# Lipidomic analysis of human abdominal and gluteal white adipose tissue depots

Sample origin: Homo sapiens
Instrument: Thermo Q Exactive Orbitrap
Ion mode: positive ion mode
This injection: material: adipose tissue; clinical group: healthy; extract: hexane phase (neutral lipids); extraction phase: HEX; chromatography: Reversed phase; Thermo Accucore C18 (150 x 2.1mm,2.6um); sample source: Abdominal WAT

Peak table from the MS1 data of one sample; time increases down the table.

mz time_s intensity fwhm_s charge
464.835 20 3.0e4 19 -
260.158 20 3.0e4 29 -
294.215 20 2.7e4 29 -
699.597 20 2.7e4 24 -
624.944 22 2.9e4 24 -
767.697 22 2.7e4 27 -
369.264 28 2.8e4 21 -
316.285 30 3.6e4 13 -
270.316 30 3.5e4 32 -
904.764 30 3.4e4 13 -
279.094 30 3.2e4 16 -
545.462 30 3.1e4 13 -
257.100 33 3.4e4 21 -
755.659 33 3.4e4 19 -
304.155 33 3.3e4 24 -
863.790 33 2.8e4 21 -
321.886 38 3.1e4 24 -
289.926 38 2.6e4 21 -
316.212 46 1.0e6 11 -
520.333 46 8.6e5 8 -
564.360 46 4.6e5 8 -
430.914 46 4.1e5 13 -
362.926 46 3.6e5 13 -
608.386 46 2.9e5 11 -
652.413 46 1.8e5 13 -
430.265 49 3.9e5 8 -
284.187 49 2.5e5 8 -
492.885 49 1.5e5 16 -
368.883 49 1.1e5 13 -
560.872 49 9.1e4 16 -
272.186 49 8.3e4 24 -
286.202 49 7.8e4 11 -
270.191 52 1.5e6 8 -
402.270 52 1.4e6 8 -
298.186 52 1.2e6 11 1
342.213 52 1.1e6 11 -
386.239 52 9.1e5 11 -
328.233 52 6.2e5 11 1
273.168 52 5.2e5 11 -
261.222 52 3.0e5 16 -
